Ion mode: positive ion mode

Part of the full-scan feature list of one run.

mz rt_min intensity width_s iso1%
143.958 0.08 1.7e1 5 -
139.018 0.08 5.1e0 5 -
114.972 0.09 1.1e1 4 -
135.949 0.09 1.1e1 3 -
111.973 0.11 9.1e0 7 -
140.964 0.14 5.2e0 3 -
117.934 0.16 1.3e1 9 -
156.965 0.16 6.1e0 6 -
135.946 0.17 1.3e1 3 -
236.948 0.18 7.1e0 4 -
100.006 0.19 2.0e0 4 -
241.884 0.20 9.1e0 7 -
100.933 0.20 4.1e0 4 -
145.934 0.21 2.5e1 6 -
142.961 0.21 1.3e1 9 -
195.916 0.21 7.1e0 4 -
102.095 0.21 5.1e0 4 -
129.955 0.21 4.1e0 6 -
130.965 0.22 3.0e1 4 -
275.897 0.22 3.0e0 4 -
102.016 0.24 8.1e0 4 -
107.954 0.24 6.1e0 3 -
111.981 0.25 8.1e0 2 -
186.963 0.26 2.9e1 11 -
102.087 0.26 4.1e0 6 -
143.960 0.27 2.5e1 23 -
135.945 0.28 8.0e0 5 -
126.963 0.28 5.1e0 2 -
124.962 0.28 3.0e0 5 -
114.971 0.31 1.3e1 4 -
100.934 0.31 3.0e0 2 -
118.947 0.32 9.7e0 4 -
275.892 0.33 3.0e0 4 -
153.960 0.33 2.3e0 5 -
111.021 0.34 3.0e0 4 -
128.035 0.35 4.1e0 5 -
102.010 0.36 4.1e0 7 -
100.938 0.36 3.0e0 3 -
195.919 0.37 6.1e0 6 -
100.933 0.41 3.0e0 5 -
128.026 0.41 5.1e0 2 -
156.964 0.41 5.1e0 4 -
107.954 0.41 4.9e0 4 -
111.027 0.43 7.1e0 4 -
145.938 0.44 2.0e1 4 -
142.964 0.44 1.6e1 4 -
186.959 0.46 2.4e1 3 -
163.945 0.47 8.1e0 7 -
117.937 0.47 1.7e1 5 -
141.018 0.47 2.0e0 5 -
155.002 0.49 5.7e0 7 -
135.949 0.51 8.1e0 5 -
102.090 0.52 8.8e0 5 -
111.031 0.52 4.6e0 2 -
145.939 0.52 2.6e1 3 -
114.967 0.52 9.1e0 4 -
158.006 0.52 6.5e0 4 -
128.039 0.52 4.1e0 4 -
195.903 0.52 4.1e0 4 -
241.889 0.55 6.1e0 3 -
139.027 0.55 6.1e0 6 -
143.964 0.56 2.0e1 6 -
131.968 0.56 4.1e0 3 -
146.956 0.56 3.0e0 3 -
128.952 0.57 3.4e1 10 -
106.994 0.59 5.1e0 4 -
145.934 0.61 2.1e1 10 -
130.970 0.62 3.4e1 13 -
117.934 0.63 1.2e1 4 -
102.089 0.63 5.1e0 5 -
186.961 0.64 3.0e1 10 -
303.890 0.64 8.1e0 3 -
236.946 0.64 7.1e0 4 -
128.952 0.65 3.4e1 10 -
139.962 0.65 1.1e1 4 -
156.972 0.65 5.1e0 5 -
146.166 0.68 2.9e1 4 -
123.042 0.69 2.6e1 5 -
524.909 0.70 3.2e1 3 -
713.801 0.70 1.6e1 3 -
901.784 0.70 8.1e0 3 -
674.824 0.71 3.4e1 4 -
614.858 0.71 1.9e1 3 -
271.952 0.71 1.9e1 3 -
149.952 0.71 1.5e1 6 -
100.028 0.72 3.7e1 3 -
330.860 0.72 3.7e1 4 -
117.948 0.72 3.0e1 3 -
152.038 0.72 2.8e1 4 -
105.963 0.72 1.8e1 2 -
263.936 0.73 2.8e1 3 -
105.006 0.74 1.6e1 4 -
782.631 0.79 3.3e1 4 -
166.915 0.83 2.1e1 2 -
120.068 0.85 2.9e1 3 -
494.814 0.85 1.1e1 3 -
109.027 0.85 8.7e0 2 -
177.061 0.86 3.4e1 2 -
118.087 0.87 2.9e1 3 -
252.973 0.87 2.7e1 3 -
169.059 0.87 1.4e1 3 -
202.958 0.88 1.7e1 5 -
591.038 0.89 2.6e1 2 -
166.919 0.90 1.7e1 4 -
117.075 0.92 2.4e1 2 -
686.252 0.94 2.9e1 2 -
652.237 0.94 2.8e1 3 -
152.058 0.95 2.9e1 3 -
115.039 0.95 2.8e1 5 -
112.051 0.95 2.6e1 4 -
189.041 0.95 1.7e1 4 -
477.167 0.95 1.7e1 4 -
133.063 0.96 3.7e1 4 -
414.052 0.96 3.4e1 4 -
836.123 0.96 2.9e1 4 -
370.081 0.96 2.5e1 3 -
428.045 0.96 2.4e1 3 -
1081.290 0.96 2.2e1 3 -
146.095 0.96 3.1e1 3 -
134.049 0.96 2.7e1 4 -
385.084 0.96 2.3e1 3 -
476.170 1.00 1.5e1 4 -
495.016 1.01 3.1e1 6 -
362.985 1.02 1.4e1 6 -
740.167 1.03 4.1e0 3 -
143.956 1.04 7.1e0 5 -
577.144 1.04 4.1e0 4 -
394.989 1.05 1.6e1 5 -
518.019 1.05 4.1e0 4 -
324.016 1.07 1.3e1 3 -
128.953 1.07 1.2e1 6 -
159.950 1.07 1.2e1 3 -
174.891 1.07 8.1e0 3 -
114.977 1.07 4.1e0 5 -
130.048 1.07 2.6e1 13 -
185.012 1.08 2.8e1 6 -
129.020 1.08 1.6e1 4 -
203.055 1.08 6.1e0 4 -
101.028 1.08 5.9e0 4 -
123.056 1.08 4.1e0 8 -
247.048 1.09 3.6e1 8 -
102.054 1.09 6.1e0 5 -
291.019 1.10 1.5e1 4 -
231.970 1.11 1.7e1 5 -
205.954 1.13 2.6e1 8 -
157.990 1.13 3.0e0 5 -
115.041 1.14 1.1e1 3 -
558.987 1.14 3.0e0 3 -
111.053 1.15 6.1e0 5 -
110.012 1.15 3.0e0 3 -
276.120 1.16 3.2e1 5 -
643.180 1.17 5.7e0 5 -
102.094 1.17 5.1e0 5 -
148.058 1.18 2.4e1 2 -
134.049 1.18 9.1e0 4 -
219.037 1.18 8.1e0 5 -
111.037 1.18 4.1e0 5 -
382.083 1.18 2.8e1 7 -
440.015 1.18 2.0e0 4 -
260.974 1.19 5.1e0 5 -
130.968 1.20 1.8e1 6 -
158.965 1.21 2.9e1 9 -
205.948 1.21 8.9e0 4 -
133.060 1.22 8.1e0 6 -
117.941 1.22 4.1e0 3 -
189.038 1.23 1.1e1 4 -
127.037 1.23 1.0e1 4 -
119.093 1.23 4.1e0 2 -
277.105 1.24 1.9e1 3 -
138.058 1.24 6.1e0 4 -
274.985 1.24 3.0e0 3 -
128.956 1.25 2.6e1 18 -
174.076 1.25 1.4e1 4 -
115.041 1.25 9.5e0 4 -
334.980 1.27 8.1e0 4 -
113.966 1.28 2.1e1 17 -
145.966 1.28 1.9e1 6 -
169.988 1.29 1.4e1 5 -
130.054 1.29 1.3e1 7 -
383.077 1.29 1.1e1 6 -
101.025 1.30 1.7e1 4 -
157.016 1.30 1.4e1 5 -
306.007 1.30 6.1e0 3 -
439.027 1.31 1.1e1 4 -
603.068 1.31 3.5e0 5 -
104.110 1.33 2.1e1 9 -
175.124 1.33 6.1e0 4 -
297.973 1.33 2.0e0 3 -
171.022 1.34 5.1e0 5 -
130.968 1.34 2.2e1 10 -
243.972 1.34 4.1e0 5 -
322.089 1.35 2.8e1 4 -
222.062 1.35 1.5e1 3 -
135.946 1.35 5.7e0 4 -
263.022 1.36 2.1e1 4 -
417.938 1.36 3.0e0 4 -
186.964 1.37 8.7e0 5 -
107.954 1.37 4.1e0 2 -
118.942 1.38 3.0e0 3 -
141.960 1.39 3.7e1 6 -
193.930 1.39 7.1e0 4 -
130.051 1.40 8.0e0 3 -
145.932 1.40 7.3e0 4 -
117.933 1.41 8.1e0 4 -
127.957 1.41 2.0e0 4 -
152.062 1.43 5.9e0 6 -
130.970 1.45 2.0e1 4 -
329.941 1.45 1.5e1 6 -
308.097 1.45 1.2e1 4 -
118.089 1.45 6.1e0 3 -
403.984 1.46 9.1e0 3 -
115.034 1.46 6.1e0 3 -
126.957 1.46 4.1e0 4 -
461.978 1.47 3.1e1 3 -
123.015 1.47 1.1e1 5 -
102.017 1.47 3.0e0 2 -
143.037 1.48 3.4e1 3 -
227.018 1.49 3.4e1 4 -
247.137 1.49 3.0e1 3 -
435.976 1.49 1.5e1 3 -
293.581 1.49 1.4e1 3 -
187.017 1.49 5.2e0 7 -
126.031 1.49 3.0e0 4 -
114.058 1.49 2.0e0 6 -
333.990 1.50 7.1e0 5 -
175.023 1.51 3.7e1 5 -
335.954 1.52 3.6e1 3 -
201.959 1.52 2.9e1 8 -
261.068 1.52 8.1e0 4 -
148.052 1.52 7.1e0 7 -
346.122 1.53 1.9e1 3 -
381.089 1.54 1.3e1 7 -
332.141 1.54 9.3e0 5 -
223.063 1.56 7.1e0 3 -
276.002 1.56 6.1e0 3 -
130.966 1.57 2.7e1 4 -
115.045 1.57 7.6e0 5 -
182.960 1.59 5.1e0 4 -
114.062 1.59 2.0e0 4 -
112.957 1.60 5.9e0 6 -
102.093 1.60 5.1e0 4 -
538.150 1.61 6.1e0 4 -
245.958 1.61 3.0e0 5 -
271.013 1.62 2.0e0 4 -
137.969 1.62 3.0e0 4 -
111.006 1.63 1.1e1 6 -
211.969 1.64 2.4e1 4 -
107.954 1.64 2.0e0 9 -
126.970 1.65 4.1e0 3 -
166.062 1.66 2.2e1 4 -
514.135 1.66 1.8e1 4 -
182.084 1.66 1.3e1 4 -
159.964 1.66 6.1e0 6 -
156.971 1.66 4.9e0 7 -
152.065 1.66 4.1e0 3 -
246.148 1.67 4.1e0 5 -
117.936 1.67 7.1e0 4 -
185.011 1.67 5.1e0 7 -
323.080 1.68 1.0e1 6 -
102.097 1.69 8.1e0 4 -
102.025 1.71 4.1e0 2 -
130.007 1.73 6.1e0 3 -
118.946 1.73 5.1e0 6 -
186.957 1.74 1.4e1 4 -
129.042 1.74 2.0e0 5 -
112.953 1.77 6.1e0 3 -
514.139 1.78 1.4e1 3 -
101.970 1.78 6.1e0 4 -
128.953 1.79 3.2e1 19 -
186.962 1.79 2.2e1 4 -
169.007 1.80 6.1e0 6 -
130.053 1.81 3.6e1 3 -
323.082 1.81 2.5e1 2 -
117.935 1.81 9.1e0 5 -
142.964 1.81 6.1e0 3 -
696.090 1.82 1.0e1 3 -
290.573 1.82 7.1e0 5 -
129.021 1.82 4.8e0 5 -
102.056 1.82 2.0e0 3 -
343.998 1.83 1.7e1 3 -
201.965 1.83 7.4e0 3 -
219.055 1.83 4.3e0 3 -
114.974 1.84 1.1e1 16 -
100.510 1.84 5.1e0 3 -
430.199 1.84 2.0e0 3 -
229.156 1.87 2.8e1 8 -
129.028 1.87 4.1e0 4 -
118.086 1.87 3.0e0 4 -
298.571 1.88 2.4e1 3 -
152.057 1.88 2.1e1 3 -
275.564 1.88 2.0e1 3 -
172.952 1.89 1.2e1 2 -
304.147 1.89 4.4e0 3 -
175.052 1.89 2.0e0 4 -
189.961 1.89 3.0e1 3 -
361.014 1.89 1.1e1 5 -
227.139 1.91 5.1e0 3 -
186.960 1.92 1.6e1 3 -
184.997 1.92 4.3e0 5 -
233.158 1.93 1.6e1 4 -
139.961 1.94 4.1e0 5 -
159.969 1.94 3.0e0 5 -
271.456 1.98 2.0e0 4 -
247.127 1.99 1.5e1 3 -
269.442 1.99 3.0e0 4 -
113.963 2.00 2.9e1 4 -
322.590 2.00 4.1e0 4 -
116.069 2.01 9.0e0 5 -
110.018 2.03 4.1e0 3 -
116.074 2.05 1.4e1 3 -
193.133 2.05 9.1e0 3 -
288.203 2.06 1.2e1 3 -
137.049 2.06 1.0e1 4 -
322.086 2.06 8.1e0 4 -
100.506 2.06 7.1e0 4 -
141.053 2.06 3.0e0 3 -
102.011 2.06 5.1e0 6 -
111.026 2.08 1.5e1 4 -
239.110 2.08 9.1e0 3 -
115.963 2.08 5.1e0 3 -
169.974 2.09 4.1e0 5 -
241.152 2.10 1.4e1 4 -
156.973 2.11 7.1e0 2 -
145.933 2.12 1.2e1 4 -
158.005 2.13 1.7e1 7 -
193.921 2.13 4.1e0 6 -
187.974 2.16 4.1e0 4 -
131.984 2.16 3.0e0 4 -
143.957 2.17 7.7e0 3 -
100.508 2.17 6.1e0 4 -
112.970 2.17 6.1e0 3 -
114.973 2.17 1.3e1 10 -
481.108 2.19 1.9e1 4 -
112.017 2.19 5.1e0 7 -
407.119 2.21 4.1e0 3 -
303.174 2.22 4.1e0 2 -
193.937 2.22 4.1e0 4 -
102.026 2.22 6.1e0 6 -
139.025 2.22 4.1e0 3 -
130.966 2.25 3.7e1 4 -
112.954 2.25 9.0e0 5 -
153.951 2.25 3.0e0 4 -
380.151 2.25 2.0e0 4 -
130.010 2.26 8.1e0 5 -
111.979 2.26 6.1e0 4 -
337.092 2.26 3.0e0 4 -
151.110 2.27 4.1e0 3 -
120.087 2.27 3.0e0 3 -
209.046 2.28 1.0e1 3 -
490.138 2.28 4.1e0 4 -
141.056 2.31 8.1e0 5 -
115.967 2.32 9.1e0 6 -
100.510 2.32 6.1e0 5 -
114.976 2.33 1.2e1 5 -
140.968 2.33 3.0e0 4 -
186.964 2.33 3.0e1 3 -
145.939 2.33 1.6e1 4 -
112.016 2.33 7.1e0 5 -
100.506 2.34 7.1e0 4 -
169.975 2.36 5.1e0 4 -
100.012 2.36 2.0e0 4 -
139.039 2.38 1.0e1 5 -
142.961 2.38 3.0e0 4 -
111.021 2.39 1.8e1 11 -
130.010 2.39 8.1e0 7 -
110.019 2.39 7.1e0 6 -
115.962 2.39 4.7e0 3 -
112.961 2.40 1.3e1 7 -
217.151 2.40 1.0e1 4 -
114.969 2.40 8.1e0 3 -
145.928 2.41 1.3e1 6 -
182.979 2.41 7.9e0 5 -
143.953 2.44 6.1e0 8 -
169.968 2.47 6.1e0 4 -
111.021 2.48 1.4e1 2 -
169.985 2.49 5.1e0 5 -
128.954 2.49 3.6e1 11 -
171.149 2.49 6.0e0 4 -
116.070 2.50 1.2e1 4 -
115.970 2.50 1.2e1 6 -
102.091 2.52 6.1e0 8 -
100.510 2.54 6.1e0 12 -
149.063 2.55 3.5e1 3 -
103.052 2.55 1.6e1 4 -
145.933 2.57 1.0e1 8 -
111.021 2.58 1.8e1 4 -
124.952 2.58 4.1e0 3 -
137.065 2.59 1.8e1 4 -
158.005 2.61 2.2e1 6 -
149.957 2.64 6.1e0 3 -
128.033 2.65 4.1e0 5 -
185.966 2.65 2.0e0 5 -
187.971 2.66 3.0e0 4 -
115.967 2.66 1.1e1 19 -
258.887 2.68 5.2e0 6 -
163.953 2.68 3.0e0 5 -
281.151 2.69 3.2e1 4 -
149.027 2.69 6.1e0 5 -
102.093 2.71 7.1e0 4 -
422.155 2.71 1.5e1 4 -
